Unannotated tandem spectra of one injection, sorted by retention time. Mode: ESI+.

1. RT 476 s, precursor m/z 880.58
masses: [104.11,184.08,285.03,302.08,305.00,456.35,490.00,496.26,537.56,538.96,550.58,553.26,554.14,554.27,555.26,555.31,556.28,568.50,569.23,571.25,572.28,633.79,646.20,670.73,680.72,695.81,698.84,700.70,776.38,808.60,810.58,836.62,837.51,877.72,878.66,878.70]
heights: [49,75,50,63,50,48,52,68,66,47,50,999,72,332,129,66,47,51,195,58,51,60,60,53,59,66,49,55,58,66,49,60,74,67,60,80]

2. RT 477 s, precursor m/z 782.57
masses: [146.98,184.08,208.00,321.31,339.29,351.20,361.28,364.62,389.30,390.32,416.83,422.34,425.24,429.85,441.88,469.25,498.81,553.26,574.86,577.56,596.83,599.50,600.52,650.76,652.49,654.80,683.60,688.72,690.74,723.50,723.59,724.51,742.14,751.64,780.45,782.57]
heights: [144,999,113,113,150,237,158,116,144,130,158,245,113,158,144,200,155,166,113,116,135,316,231,124,130,113,119,121,147,310,116,319,119,116,119,799]

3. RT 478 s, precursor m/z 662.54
masses: [90.97,137.14,184.08,223.10,226.96,235.14,268.60,334.19,335.22,335.27,335.50,336.23,336.48,337.23,338.26,338.63,350.31,351.20,351.31,353.21,353.24,353.32,360.89,371.18,391.20,482.88,506.77,514.73,522.82,549.27,551.78,569.20,606.26,628.89,644.13,662.39]
heights: [33,33,54,35,28,34,29,44,999,43,27,157,27,62,30,34,371,47,78,27,28,34,40,29,33,33,42,27,27,29,32,27,38,33,35,29]

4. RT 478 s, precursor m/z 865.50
masses: [135.00,184.08,208.00,407.31,461.92,471.22,502.32,507.36,520.85,522.86,533.89,547.38,553.26,553.69,554.27,555.27,578.54,585.81,590.82,603.54,604.54,618.81,624.77,678.10,704.69,716.22,727.22,737.55,766.67,792.61,793.48,793.60,799.66,810.59,825.83,865.63]
heights: [108,99,151,103,90,115,95,103,153,106,90,92,999,115,511,194,90,88,92,259,88,92,97,144,110,106,88,108,103,95,95,115,90,108,92,115]

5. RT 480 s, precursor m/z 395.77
masses: [109.10,118.92,129.60,147.11,165.09,171.07,177.09,183.00,190.09,194.93,200.13,210.12,211.13,242.93,286.65,296.14,296.29,307.19,313.20,320.85,323.20,325.21,328.85,335.22,357.14,361.97,365.15,366.90,371.24,372.89,373.78,376.88,377.91,393.20,393.23,395.45]
heights: [621,608,567,662,648,608,662,702,635,567,851,540,742,810,756,770,689,554,702,594,797,797,770,999,675,864,756,742,716,594,702,689,716,621,919,635]

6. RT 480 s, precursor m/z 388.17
masses: [91.05,104.06,119.09,146.98,147.12,148.13,149.03,180.97,234.90,250.94,267.65,277.93,278.09,286.89,289.97,294.90,300.89,325.20,331.23,345.17,354.93,356.13,365.14,367.65,374.15,376.66,386.05,388.23,388.26,388.39,388.42]
heights: [262,161,203,258,999,249,299,276,216,193,276,212,226,244,281,221,180,244,405,147,138,175,309,221,285,276,281,207,175,152,161]

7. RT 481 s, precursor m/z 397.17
masses: [131.09,133.10,147.12,148.12,155.11,156.14,161.13,171.07,188.09,189.17,250.93,259.15,264.27,276.90,280.66,300.14,300.90,321.21,321.46,322.22,331.22,338.13,339.22,347.12,347.65,356.15,356.19,356.26,358.89,365.15,365.65,366.15,366.26,376.66,377.91,378.28]
heights: [244,127,999,432,113,117,242,125,119,436,147,106,125,108,108,123,131,172,117,106,137,125,280,137,123,258,123,117,123,405,328,268,127,133,125,192]

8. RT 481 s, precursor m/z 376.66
masses: [91.06,105.07,119.09,147.12,148.12,149.22,157.32,161.13,181.52,189.16,206.93,255.24,265.27,272.89,273.89,274.89,276.89,282.86,283.13,289.92,292.26,294.90,312.91,314.91,316.21,328.90,330.94,331.93,347.14,355.21,357.27,365.15,374.17,374.39,376.28,376.32]
heights: [130,140,132,999,389,162,95,140,202,122,164,115,97,112,112,100,157,132,150,125,155,130,199,97,174,130,125,125,172,112,130,162,137,95,155,112]

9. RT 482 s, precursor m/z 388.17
masses: [53.46,92.05,131.09,147.12,148.13,149.02,161.13,163.14,166.95,189.17,190.18,194.94,206.10,229.03,257.63,261.65,295.21,300.90,313.21,315.22,320.58,321.89,322.86,324.87,327.57,331.22,333.22,338.89,351.30,356.15,356.35,365.16,365.64,374.66,386.44,388.28]
heights: [239,188,217,999,246,203,181,188,185,185,181,163,166,166,203,210,308,413,174,199,217,181,159,177,199,514,174,192,159,159,224,329,192,170,174,210]

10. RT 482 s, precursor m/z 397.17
masses: [133.10,136.11,147.07,147.12,161.14,164.11,171.06,189.17,190.17,194.95,199.04,210.12,246.21,262.07,262.15,264.97,271.65,271.76,294.91,295.20,313.21,331.21,337.39,337.91,339.22,340.22,342.19,343.54,347.64,356.14,356.64,357.23,358.24,365.15,370.35,374.15]
heights: [219,147,138,999,138,155,152,346,155,147,158,216,180,160,149,144,221,147,163,147,260,155,158,188,412,232,155,183,199,354,202,293,177,310,144,155]

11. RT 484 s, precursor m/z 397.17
masses: [147.12,148.12,149.55,161.13,166.06,179.98,181.02,183.13,184.08,189.17,210.11,211.07,212.93,213.05,222.02,224.91,271.65,301.21,313.20,320.89,321.22,331.22,332.23,332.92,339.22,339.34,348.23,356.14,357.24,358.23,365.65,365.68,374.16,374.29,387.28,397.30]
heights: [434,261,402,250,348,266,244,250,375,402,559,337,348,255,310,337,342,293,364,320,315,407,391,261,999,277,337,342,326,527,288,288,342,407,299,288]

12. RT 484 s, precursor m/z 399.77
masses: [91.05,133.10,147.12,148.12,155.11,162.95,171.98,180.96,184.07,194.94,210.00,249.65,254.13,262.91,266.96,271.67,277.04,282.92,287.13,295.20,297.89,300.90,310.09,313.22,321.21,322.21,331.22,337.20,338.63,339.23,340.23,353.25,359.69,361.25,365.13,384.32]
heights: [197,259,255,206,280,284,210,267,238,288,386,271,243,226,308,296,201,238,201,341,280,206,263,255,440,247,259,222,304,999,341,238,243,243,243,234]

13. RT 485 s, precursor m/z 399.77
masses: [91.06,127.01,133.09,147.12,153.13,163.01,184.07,189.17,240.03,251.12,264.26,268.13,272.15,280.63,280.67,284.27,292.90,303.19,309.48,313.22,321.21,322.06,322.22,331.22,339.18,339.22,341.19,343.23,354.87,357.24,358.24,362.86,365.65,376.10,376.89,377.27]
heights: [344,279,317,311,262,300,322,284,262,431,311,371,442,328,349,257,279,306,268,426,699,311,410,284,289,999,300,300,344,355,399,322,322,344,344,279]

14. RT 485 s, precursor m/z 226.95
masses: [100.97,101.95,123.12,126.97,131.01,142.96,143.85,144.00,144.06,154.94,156.04,159.06,160.92,160.94,162.01,167.07,172.96,174.04,174.94,180.02,181.06,183.09,184.10,184.12,200.95,201.45,203.49,205.04,207.13,210.13,213.81,214.23,224.95,226.89]
heights: [544,553,473,401,437,357,375,535,518,125,437,464,277,455,999,455,455,473,606,410,428,330,312,482,633,562,428,339,518,589,589,125,490,152]

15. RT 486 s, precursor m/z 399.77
masses: [134.06,135.00,146.98,147.11,162.95,163.02,165.03,177.01,194.95,208.11,224.06,251.64,262.93,267.18,267.65,274.65,283.27,285.17,295.20,312.88,313.21,314.22,317.20,321.22,322.21,323.21,330.90,331.21,339.22,340.23,343.22,354.87,357.20,357.24,368.27,385.33]
heights: [236,214,232,236,196,241,196,196,339,245,232,290,441,236,428,201,232,227,397,201,433,384,277,963,227,241,290,303,999,370,210,210,236,361,227,241]

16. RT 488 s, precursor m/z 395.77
masses: [95.08,151.15,184.08,209.08,252.66,260.66,266.29,267.16,267.18,268.14,268.17,276.96,285.18,286.19,288.88,295.50,298.95,303.19,304.19,304.21,313.21,314.88,316.20,327.89,331.18,331.22,332.23,335.23,339.22,367.18,369.23,369.78,378.28,378.87,393.22,394.21]
heights: [470,549,559,559,629,450,509,599,509,679,450,509,629,490,460,629,609,999,709,829,709,480,529,460,490,539,619,719,470,599,529,490,549,500,659,490]

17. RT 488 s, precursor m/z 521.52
masses: [169.05,176.03,220.93,277.05,306.86,313.21,337.88,338.87,346.27,349.23,349.27,377.16,394.88,395.13,400.99,402.34,404.51,415.84,420.83,424.91,428.87,435.96,448.34,456.90,459.34,461.32,462.33,463.33,471.29,485.21,490.83,498.50,507.49,518.35,519.82,521.35]
heights: [367,323,294,411,316,330,455,323,309,353,301,470,360,411,389,301,367,316,309,301,375,330,419,514,316,999,389,301,455,353,301,433,301,345,330,808]

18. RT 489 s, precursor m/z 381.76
masses: [107.97,123.94,147.12,158.96,175.11,175.95,209.08,217.03,222.15,224.11,244.50,244.92,266.47,267.13,268.88,269.93,276.48,278.89,282.91,282.95,294.91,295.95,296.88,301.22,312.59,313.21,313.37,314.21,315.21,325.10,331.22,349.21,354.88,362.86,363.23,364.86]
heights: [488,477,599,588,544,511,477,433,777,799,477,611,577,544,588,677,710,599,555,477,455,666,533,433,810,477,666,621,666,433,999,488,488,677,588,522]

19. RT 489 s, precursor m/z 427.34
masses: [104.11,127.03,138.53,148.12,153.07,158.97,180.97,184.07,185.99,195.05,198.97,204.50,219.09,246.90,264.26,265.27,300.19,313.20,314.22,314.91,317.23,321.22,324.24,328.57,331.23,332.22,334.87,339.23,342.85,344.84,350.26,358.88,359.26,400.30,419.28,427.34]
heights: [141,126,176,167,135,170,167,347,156,182,165,120,126,126,126,167,132,126,120,138,153,153,126,206,159,273,153,220,141,147,165,120,156,132,156,999]

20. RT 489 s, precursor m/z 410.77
masses: [114.04,122.06,164.11,167.10,176.11,179.98,181.03,184.07,194.12,197.06,207.59,209.08,209.41,248.17,250.18,282.64,292.62,294.31,301.14,301.21,305.23,313.22,314.47,335.17,338.20,343.20,344.20,346.39,347.15,352.89,356.11,363.05,372.27,390.84,393.30,409.23]
heights: [238,226,238,230,230,206,206,226,440,255,238,234,230,214,226,243,214,206,214,206,218,280,271,296,218,999,390,259,214,230,259,259,292,222,304,210]

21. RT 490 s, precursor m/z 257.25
masses: [116.94,135.03,140.92,152.95,158.93,170.01,179.04,195.90,196.13,200.93,218.94,221.93,231.93,234.95,235.36,236.94,237.10,237.48,238.34,252.97,254.96]
heights: [387,387,496,829,310,279,349,457,403,310,449,550,333,999,116,387,217,325,155,441,534]

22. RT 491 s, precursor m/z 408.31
masses: [118.99,122.11,125.00,125.06,148.11,149.54,151.10,157.00,163.01,176.11,178.13,181.03,184.07,185.13,192.14,194.12,232.94,247.18,248.16,250.18,251.19,264.27,292.91,297.24,301.21,301.24,315.17,326.41,331.22,333.25,334.85,339.23,341.26,343.24,361.21,368.08]
heights: [555,527,601,500,509,509,574,620,500,999,629,527,731,574,472,777,509,490,509,453,472,833,518,537,555,564,435,453,749,472,500,481,453,675,537,555]

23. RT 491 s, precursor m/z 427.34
masses: [95.07,145.98,158.97,181.99,220.94,221.94,240.09,246.31,273.97,284.89,289.92,292.90,295.19,296.20,297.20,298.20,302.21,315.19,315.22,316.19,318.17,321.21,331.22,333.24,335.22,343.20,344.20,351.26,356.87,357.22,357.24,360.27,403.30,419.25,425.30,427.34]
heights: [198,137,175,157,202,178,185,154,195,144,168,157,202,195,161,147,188,205,178,240,517,209,352,154,280,178,154,175,150,157,219,161,164,205,147,999]

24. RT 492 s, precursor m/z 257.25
masses: [95.08,109.10,111.01,117.93,121.10,121.12,134.94,136.70,145.92,152.95,158.93,159.08,170.96,198.93,198.95,199.92,204.07,206.07,209.88,213.00,216.93,234.94,236.94,236.96,244.11,251.99,252.97]
heights: [412,431,477,504,220,174,999,92,467,431,403,403,284,495,669,449,440,632,266,348,367,477,522,669,458,458,403]

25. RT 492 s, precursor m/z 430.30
masses: [125.10,158.97,187.11,226.95,236.10,239.13,240.93,269.93,289.18,300.88,307.21,311.29,312.31,313.20,314.22,315.82,318.17,320.54,321.22,322.87,330.86,331.22,339.22,343.22,349.23,353.05,371.24,372.23,373.23,374.24,374.86,375.24,400.17,428.35,430.30,430.40]
heights: [259,478,195,251,167,211,147,191,219,135,275,231,175,247,203,163,382,183,231,179,231,203,211,175,191,215,171,135,251,135,231,199,235,187,999,199]

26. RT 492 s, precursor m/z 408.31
masses: [112.99,148.12,158.54,162.96,163.02,164.03,167.11,174.95,184.07,186.92,187.03,194.12,195.13,225.91,231.22,243.13,248.16,250.18,264.27,282.90,295.20,297.22,305.17,311.87,313.20,314.20,315.24,321.21,322.21,332.22,333.25,343.20,349.23,371.86,382.93,406.17]
heights: [390,355,343,331,999,396,325,378,969,390,343,284,455,461,355,290,319,296,331,296,360,296,290,408,307,313,355,319,337,337,449,438,325,319,325,284]

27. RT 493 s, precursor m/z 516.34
masses: [106.07,176.11,177.99,202.07,202.13,203.10,220.14,248.13,249.17,252.15,258.03,266.14,275.26,301.18,314.22,331.23,331.26,332.90,334.89,344.18,345.19,363.63,384.59,394.31,404.21,405.20,419.28,422.82,457.34,474.21,474.51,478.33,479.34,488.33,498.27,516.34]
heights: [135,135,140,172,273,154,156,620,201,162,138,331,146,156,167,135,156,193,135,371,138,178,146,148,321,143,135,140,143,170,172,140,140,140,175,999]

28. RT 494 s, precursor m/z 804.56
masses: [104.11,146.98,164.01,184.07,265.25,270.08,330.07,382.30,398.89,404.76,413.26,445.30,446.31,449.94,464.80,488.30,546.47,590.76,607.55,621.50,622.50,623.48,674.77,683.81,688.02,713.98,729.53,745.48,746.50,747.48,749.38,749.68,750.52,802.53,802.69,804.57]
heights: [117,111,98,999,94,96,102,104,96,140,102,179,117,378,134,129,121,127,100,313,98,104,142,129,92,96,100,332,194,98,108,96,106,98,148,632]

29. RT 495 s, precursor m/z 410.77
masses: [112.03,125.01,158.54,171.01,181.10,220.03,230.94,240.13,240.24,245.15,250.18,255.13,267.06,267.16,268.15,282.65,299.64,314.20,323.22,327.23,331.22,335.25,337.67,338.22,343.20,344.20,345.21,347.19,353.22,355.23,361.21,361.28,363.24,368.88,370.89,381.76]
heights: [279,249,266,257,270,244,206,219,206,501,240,253,261,227,219,201,240,236,236,274,326,201,219,236,999,373,206,210,321,236,330,219,219,326,214,219]

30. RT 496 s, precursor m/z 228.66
masses: [109.10,112.99,113.96,121.03,125.08,128.99,131.01,133.00,133.38,134.99,138.04,142.94,146.05,149.01,170.12,190.94,191.14,193.05,194.05,200.95,201.14,208.96,227.13,228.27]
heights: [314,446,314,339,388,297,999,495,421,421,339,339,471,297,479,561,330,347,429,206,173,388,281,289]

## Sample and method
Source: Homo sapiens
Instrument: maXis
Preparation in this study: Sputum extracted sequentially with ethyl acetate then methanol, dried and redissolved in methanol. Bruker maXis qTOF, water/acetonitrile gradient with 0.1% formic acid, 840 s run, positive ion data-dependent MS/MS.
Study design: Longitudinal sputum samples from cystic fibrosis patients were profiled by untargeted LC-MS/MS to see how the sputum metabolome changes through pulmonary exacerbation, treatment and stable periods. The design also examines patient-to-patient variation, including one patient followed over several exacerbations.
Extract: ethyl acetate then methanol
Clinical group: cystic fibrosis
Method: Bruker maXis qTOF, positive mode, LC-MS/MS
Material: sputum
Title: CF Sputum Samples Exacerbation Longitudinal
